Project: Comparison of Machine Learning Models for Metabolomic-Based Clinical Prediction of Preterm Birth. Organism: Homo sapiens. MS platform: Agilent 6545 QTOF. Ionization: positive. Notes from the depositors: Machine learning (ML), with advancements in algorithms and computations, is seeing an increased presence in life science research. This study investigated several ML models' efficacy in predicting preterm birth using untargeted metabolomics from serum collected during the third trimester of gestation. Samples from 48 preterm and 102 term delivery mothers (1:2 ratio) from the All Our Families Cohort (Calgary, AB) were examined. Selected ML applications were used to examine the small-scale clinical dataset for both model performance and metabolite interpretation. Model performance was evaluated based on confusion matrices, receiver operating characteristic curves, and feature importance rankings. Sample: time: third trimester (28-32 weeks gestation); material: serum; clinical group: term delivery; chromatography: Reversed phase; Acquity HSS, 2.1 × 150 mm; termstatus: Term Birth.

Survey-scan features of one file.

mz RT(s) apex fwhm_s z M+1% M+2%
481.261 268 1.6e4 3 1 14 3
363.199 270 7.0e4 3 1 9 1
245.136 270 1.4e4 3 1 8 -
241.104 270 4.4e3 5 1 11 -
358.242 270 4.5e3 3 1 12 -
197.079 270 2.5e4 3 1 5 -
333.188 270 8.6e3 5 1 13 -
174.128 270 3.7e3 7 - - -
818.477 271 6.6e3 8 1 36 9
199.094 273 2.9e4 6 1 6 -
513.303 273 5.2e3 10 1 22 -
279.170 273 2.7e4 3 1 12 -
235.094 274 3.7e4 7 1 8 -
248.126 274 4.8e3 3 1 14 -
610.357 274 1.1e5 4 1 26 3
211.094 275 5.1e3 4 1 9 -
257.136 275 5.4e3 3 1 11 -
239.126 276 2.6e4 4 1 8 -
259.151 276 5.9e3 10 - - -
525.287 276 1.0e4 3 1 17 4
177.101 277 7.5e5 4 1 8 -
155.118 277 4.6e4 3 1 7 -
331.210 277 1.3e4 3 1 13 -
117.549 277 4.4e3 4 - - -
128.107 277 3.4e3 4 - - -
239.089 278 4.7e3 3 1 8 -
225.073 278 8.6e3 3 1 9 -
255.120 278 6.2e3 4 1 11 -
407.225 280 6.4e4 3 1 12 2
195.099 280 9.3e3 4 1 8 -
402.268 280 4.3e3 3 1 19 -
377.213 281 6.2e3 5 - - -
721.425 282 5.4e4 12 1 31 5
257.136 282 1.3e4 3 1 9 -
471.195 282 5.1e3 4 1 17 25
267.120 282 1.3e4 3 1 12 -
269.099 282 1.2e4 3 1 8 -
386.204 283 3.6e3 3 1 17 -
569.313 283 6.6e3 3 1 18 5
735.438 283 4.5e3 16 - - -
313.155 283 2.1e5 3 1 14 1
120.081 283 5.9e3 3 1 9 -
256.190 284 6.7e3 3 1 15 -
452.737 284 1.1e4 4 2 44 -
303.177 284 5.6e3 9 1 12 -
624.371 285 5.3e3 11 - - -
832.493 286 3.1e4 11 1 37 7
126.091 287 4.3e3 3 - - -
239.089 287 3.5e3 3 - - -
253.104 288 1.0e4 4 1 10 -
139.076 288 1.5e4 3 1 6 -
269.135 289 5.9e3 5 1 12 -
451.251 289 3.7e4 3 1 13 -
241.104 290 8.4e3 4 1 10 -
225.074 291 2.6e4 4 1 8 -
225.109 292 5.4e3 5 1 10 -
116.107 292 3.6e4 3 1 5 -
943.561 292 1.5e4 14 1 44 -
239.125 295 2.1e4 3 1 8 -
233.078 295 5.0e3 3 1 13 -
347.203 296 9.1e3 7 1 12 -
495.277 297 1.6e4 3 1 16 -
191.068 298 2.1e4 3 1 7 -
213.146 299 1.7e4 3 1 8 -
111.081 302 4.8e3 4 1 7 -
193.084 303 5.9e4 3 1 7 1
205.084 303 1.6e4 3 1 7 -
255.120 303 1.1e4 4 1 8 -
271.151 305 2.3e4 5 1 8 -
391.229 305 7.7e3 7 1 15 -
539.303 305 5.7e3 3 1 20 -
128.107 306 2.4e4 6 - - -
335.136 306 4.3e3 5 1 11 -
221.115 306 4.8e3 5 1 10 -
251.185 306 6.2e3 4 1 11 -
273.168 307 3.8e5 7 1 10 1
232.985 307 5.1e3 6 1 8 -
207.063 308 7.2e3 3 1 12 -
142.123 312 3.6e4 3 1 5 -
251.125 312 1.2e4 8 1 11 -
188.084 313 2.7e4 3 1 8 25
210.065 313 7.3e3 3 1 7 28
435.255 313 5.8e3 6 - - -
271.115 313 1.1e4 3 1 9 -
207.099 313 5.9e3 3 1 9 -
239.089 314 1.4e4 4 1 7 -
229.142 315 2.5e5 9 1 7 -
698.785 315 1.1e4 3 2 65 -
709.776 316 1.3e4 3 2 69 -
717.758 316 1.1e4 4 2 68 -
720.767 316 9.8e3 4 2 78 -
130.123 316 6.6e3 3 1 8 -
271.151 318 6.9e4 3 1 8 -
343.172 318 4.9e3 5 1 12 -
261.109 319 1.3e4 3 1 11 -
479.281 320 3.5e3 6 1 21 -
245.114 321 3.6e3 4 1 11 -
221.115 322 4.9e3 4 1 13 -
361.218 322 6.1e3 9 - - -
227.125 322 5.4e3 5 1 9 -
111.081 324 1.3e4 9 1 8 -
215.065 324 4.1e3 9 1 10 -
223.130 325 4.4e3 3 1 12 -
285.130 325 3.6e3 3 1 12 -
193.084 325 4.7e4 11 1 7 -
219.099 325 1.1e4 4 1 10 -
237.110 326 4.5e3 5 - - -
185.116 327 4.2e5 4 1 6 -
163.133 327 3.8e3 3 - - -
241.204 329 6.0e3 4 2 30 -
191.068 330 8.4e3 4 1 9 -
313.161 330 1.4e4 3 1 11 -
405.245 331 7.8e3 9 1 17 -
253.140 331 5.5e3 3 1 11 -
255.120 332 2.0e4 4 1 9 -
257.136 335 3.0e5 6 1 8 1
241.068 335 5.8e3 3 1 8 -
285.166 337 7.7e3 3 1 12 -
249.109 337 6.8e3 5 1 11 -
449.271 337 6.6e3 8 - - -
221.078 337 6.4e3 3 1 11 -
131.002 338 6.0e3 4 - - -
292.070 338 3.4e3 4 - - -
173.117 338 2.5e4 3 1 7 -
210.101 338 1.7e4 3 2 16 -
275.080 338 8.1e3 4 1 9 -
135.555 338 5.7e3 4 - - -
213.109 338 4.5e3 4 1 10 -
305.161 338 3.9e3 3 2 28 -
195.099 338 4.2e4 3 1 6 -
251.138 340 2.0e4 3 1 10 -
179.105 341 1.4e4 3 1 7 -
128.107 341 4.4e3 3 1 10 -
493.297 343 5.1e3 8 1 22 -
229.141 343 6.6e4 3 1 6 1
287.146 344 2.2e4 3 1 10 2
285.167 346 1.7e5 4 1 9 -
255.120 346 4.3e4 5 1 8 -
253.140 346 4.3e3 4 1 11 -
205.060 347 6.0e4 3 1 3 1
183.078 347 5.2e3 3 1 7 -
210.112 347 4.1e3 3 - - -
331.209 347 2.6e4 6 1 11 -
357.187 348 5.4e3 6 1 13 -
537.323 348 3.8e3 7 1 21 -
221.115 349 1.8e4 2 1 9 -
249.109 349 3.8e3 3 1 16 -
172.028 350 3.5e3 8 - - -
218.087 350 3.5e3 4 2 22 -
305.162 351 2.3e5 3 2 25 -
210.102 351 2.1e5 4 2 16 -
213.110 351 6.0e4 5 1 6 1
465.200 351 5.9e4 3 1 13 2
482.190 351 2.2e4 3 1 13 2
434.159 351 1.1e4 3 1 20 3
247.085 351 7.1e3 3 1 8 -
405.205 351 6.2e3 3 1 14 5
191.128 351 5.9e3 4 1 10 -
99.080 351 5.2e3 7 - - -
297.172 351 3.8e3 3 2 36 -
173.118 351 4.0e4 4 1 7 -
275.080 351 3.4e4 5 1 7 1
292.070 351 1.1e4 4 1 7 -
135.555 353 1.3e4 8 - - -
131.002 353 9.1e3 8 - - -
239.125 354 6.5e3 6 - - -
130.123 354 6.0e4 3 1 6 -
221.115 355 3.3e4 3 1 9 -
193.131 355 3.3e4 3 1 7 -
171.150 355 3.9e4 3 1 6 -
207.099 356 5.9e3 12 - - -
199.131 357 2.8e4 3 1 7 -
285.167 357 1.1e4 4 - - -
233.078 357 4.4e3 3 1 11 -
223.130 358 4.1e3 4 1 13 -
419.260 358 3.9e3 9 - - -
243.157 360 5.6e3 5 1 10 -
463.287 363 5.1e3 9 - - -
203.104 363 1.2e4 3 1 8 -
213.110 363 7.6e3 3 1 9 -
199.131 365 2.1e5 4 1 7 -
269.136 366 2.6e4 4 1 9 -
239.089 367 6.8e3 3 1 8 -
507.313 367 4.6e3 8 1 27 -
204.099 370 4.7e3 3 1 10 -
213.110 370 1.2e4 4 1 7 -
551.339 372 3.8e3 8 - - -
239.161 375 3.6e3 4 1 13 -
221.115 376 8.5e3 4 1 9 -
595.365 376 3.5e3 8 1 20 -
205.131 377 2.0e4 3 1 8 -
144.138 377 1.6e4 3 1 7 -
269.135 377 1.5e4 3 1 9 -
267.120 379 1.0e4 3 1 11 -
235.094 384 3.7e3 3 - - -
357.187 385 3.8e3 3 1 15 -
180.102 386 3.6e4 3 1 8 -
389.250 387 8.8e3 6 1 15 4
293.136 387 5.3e3 4 1 14 -
315.178 387 6.7e4 5 1 8 1
191.104 389 6.4e3 16 - - -
237.146 394 7.7e3 9 1 10 -
194.118 395 1.5e5 3 1 8 1
148.112 395 1.1e4 3 1 9 -
227.104 395 6.7e3 3 1 11 -
121.088 395 3.6e3 3 - - -
224.128 396 1.9e4 3 1 10 -
233.114 397 1.1e4 4 1 9 -
283.151 398 2.2e4 4 1 9 -
255.157 398 9.7e3 5 1 10 -
263.161 398 4.7e3 3 - - -
241.177 401 1.4e4 3 1 11 -
313.161 402 4.6e3 5 - - -
263.161 404 9.5e3 3 1 13 -
237.109 407 3.7e3 7 1 10 -
144.138 408 1.2e4 3 1 8 -
269.135 410 1.0e4 3 1 9 -
311.182 411 8.8e3 3 1 11 -
205.120 413 3.8e3 4 1 10 -
235.131 415 1.6e5 6 1 8 -
195.138 415 3.8e3 6 1 13 -
225.110 416 2.6e4 3 1 8 -
247.092 416 8.6e3 3 1 8 -
141.554 416 6.9e3 4 - - -
185.117 416 4.2e3 4 1 11 -
237.146 416 8.9e3 5 - - -
212.020 416 6.9e3 3 1 10 8
266.172 416 1.5e4 3 1 10 -
241.119 417 4.5e3 4 1 13 -
213.147 417 5.6e3 4 1 8 -
299.109 419 5.4e3 3 1 11 -
261.109 424 5.8e3 3 1 11 -
447.292 424 1.1e4 6 1 18 3
213.147 426 9.5e4 4 1 7 1
279.156 426 1.1e4 4 1 11 -
315.177 426 2.2e4 4 1 10 2
205.120 430 6.4e3 3 1 10 -
257.174 431 2.5e4 4 1 10 -
177.583 431 8.0e3 3 2 17 -
319.148 431 6.6e3 3 1 11 -
297.168 431 6.3e5 4 1 14 1
275.185 431 2.5e4 3 1 11 1
157.070 431 4.0e3 4 2 21 -
626.352 433 4.1e3 3 1 27 -
201.148 436 7.6e3 3 1 9 -
238.133 436 5.5e3 3 2 24 -
149.570 436 6.5e3 4 - - -
303.111 436 4.6e3 3 1 11 -
207.136 441 8.9e4 4 1 7 1
213.146 441 4.2e3 4 1 11 -
261.110 442 4.2e5 4 1 12 1
395.203 442 4.3e4 3 1 13 2
125.986 443 3.4e3 88 - - -
227.126 443 7.9e4 3 1 7 1
274.273 443 1.2e4 3 1 13 -
241.141 446 4.5e4 4 1 8 -
303.111 446 2.7e4 4 1 8 1
201.148 446 1.3e4 4 1 8 -
320.101 446 8.8e3 5 1 10 -
131.002 446 6.7e3 6 - - -
219.159 446 4.9e3 4 1 11 -
238.133 446 1.1e5 4 2 19 -
347.208 446 1.0e5 3 2 29 -
521.263 446 2.7e4 3 1 16 3
538.252 446 1.2e4 3 1 16 3
490.221 446 9.1e3 3 1 22 4
127.112 446 4.9e3 6 1 9 -
149.570 446 2.6e4 7 - - -
251.125 446 6.6e3 5 1 12 -
237.146 450 5.9e3 4 - - -
263.161 450 1.1e4 4 1 12 -
283.151 451 2.3e4 3 1 10 -
207.135 454 5.6e3 4 - - -
214.120 456 5.3e4 3 1 9 1
192.139 456 4.8e4 3 1 9 1
505.334 459 1.1e4 7 1 21 -
277.140 461 4.3e3 4 1 15 -
355.208 461 1.9e4 3 1 13 2
250.178 463 4.2e4 8 1 10 1
285.257 463 4.2e3 3 1 20 -
279.156 463 3.5e3 5 1 17 -
253.140 463 4.3e3 4 1 10 -
259.093 464 4.6e3 4 1 11 -
311.182 465 1.6e4 3 1 11 2
208.133 465 3.7e3 3 1 13 -
351.177 465 4.4e3 4 1 14 -
451.229 465 3.5e3 3 1 19 -
263.161 468 4.9e3 8 - - -
255.168 468 4.3e3 4 1 10 -
158.154 471 2.3e4 3 1 7 -
149.515 477 1.3e4 4 - - -
170.028 477 9.6e3 4 2 20 -
241.029 477 1.1e4 4 1 11 -
224.074 478 1.8e4 3 1 10 3
407.204 479 6.7e4 3 1 14 2
271.188 481 1.9e4 4 1 10 -
221.151 483 4.0e3 8 1 13 -
125.986 484 3.5e3 134 - - -
297.167 484 7.9e3 3 1 12 -
255.157 488 6.0e3 4 1 10 -
297.166 492 4.9e3 4 1 11 -
263.161 493 1.5e4 4 1 13 -
563.375 494 8.9e3 7 1 24 4
240.121 494 7.6e3 4 1 10 -
299.146 494 4.6e3 4 1 11 -
220.134 495 3.9e5 4 1 12 1
174.128 495 9.2e4 3 1 8 -
409.162 496 6.7e4 3 1 16 2
325.198 498 1.4e4 3 1 13 -
172.170 500 1.6e4 4 1 9 -
254.120 501 4.9e3 4 1 15 -
204.091 502 7.1e3 3 2 18 -
311.146 502 3.5e3 4 1 13 -
263.161 503 1.3e4 3 1 11 -
369.226 503 8.9e3 3 1 18 -
351.216 503 8.1e3 3 1 15 6
386.252 503 6.9e3 2 1 16 -
391.209 503 4.4e5 3 1 20 2
759.428 503 2.2e4 2 1 31 6
277.179 504 1.1e4 4 1 12 -
245.079 505 2.8e5 4 1 10 1
149.024 505 3.9e4 3 1 7 -
177.055 505 1.4e4 3 1 8 -
223.096 505 9.0e3 4 1 11 -
467.166 505 4.9e3 3 1 25 -
151.539 505 6.8e3 4 2 20 -
299.182 505 5.6e3 3 1 11 -
461.307 510 3.4e3 10 - - -
158.962 511 4.0e3 135 1 7 -
209.154 512 4.5e3 3 1 12 -
222.150 512 2.3e5 3 1 10 1
176.143 512 1.1e4 3 1 11 -
437.193 515 3.2e4 3 1 18 2
333.166 517 5.9e3 3 1 14 -
277.177 521 1.5e4 5 1 11 -
311.183 522 2.3e5 4 1 10 1
289.201 522 5.2e3 3 1 14 -
383.240 523 8.7e4 3 1 14 2
221.151 523 3.7e3 9 - - -
309.159 525 6.0e3 3 1 16 -
621.417 527 5.9e3 7 1 22 -
391.209 528 1.4e5 4 1 15 1
398.240 528 6.0e3 3 1 19 -
409.175 531 2.7e5 4 1 15 1
387.193 531 2.8e4 3 1 13 2
795.360 531 6.4e3 2 1 29 7
233.587 531 5.5e3 4 - - -
194.118 532 6.2e3 5 1 11 -
425.214 537 4.8e3 3 1 18 -
437.194 540 4.8e5 5 1 24 2
415.211 540 2.4e4 3 1 16 3
432.237 540 1.5e4 3 1 18 3
453.166 540 7.9e3 4 1 18 8
851.397 540 1.2e4 3 1 43 10
460.268 540 4.7e3 4 1 25 -
295.189 541 4.4e3 4 1 16 -
563.375 542 3.8e3 10 - - -
121.051 544 4.8e4 1 1 5 -
270.149 544 4.2e4 3 1 11 1
236.165 545 1.2e5 6 1 10 1
190.159 547 3.6e3 6 1 14 -
519.349 548 4.4e3 10 1 28 -
335.161 550 4.0e3 4 1 19 -
517.172 552 4.1e4 3 1 14 2
475.323 552 4.1e3 8 1 25 -
467.260 553 8.5e3 3 1 18 -
356.279 554 3.6e3 3 1 18 -
249.183 556 1.3e5 4 1 10 1
335.183 558 1.1e5 3 1 12 1
494.323 561 4.6e3 6 1 20 -
335.161 563 4.1e3 3 1 20 -
437.193 563 3.1e4 5 1 18 2
253.141 563 2.0e4 4 1 9 -
274.180 565 3.6e3 3 1 17 -
198.602 566 5.6e3 4 2 21 -
276.196 566 1.5e5 3 1 12 1
219.115 566 8.1e3 4 2 24 -
161.096 566 4.3e3 3 1 15 -
665.443 566 3.8e3 11 - - -
249.182 571 3.9e3 5 - - -
368.115 571 8.2e3 3 1 13 60
346.132 571 6.6e3 4 1 13 60
483.302 571 3.8e3 12 2 52 -
279.647 572 3.8e3 5 2 31 -
520.339 573 1.8e4 4 1 18 3
542.320 573 5.0e3 4 1 22 -
621.417 573 4.6e3 10 1 28 6
461.289 577 4.8e3 12 2 53 -
525.302 578 3.9e3 7 1 38 -
478.291 579 5.6e3 3 1 18 -
577.391 580 4.6e3 9 1 28 -
439.276 580 4.5e3 12 1 14 -
502.292 580 3.5e3 3 1 21 -
255.193 582 4.2e3 5 1 14 -
520.340 583 2.0e5 4 1 23 2
542.322 583 1.8e5 3 1 21 -
104.107 583 4.8e3 5 - - -
539.312 583 3.5e3 3 2 55 -
279.647 584 2.4e4 5 2 25 -
566.321 584 1.9e4 3 1 20 -
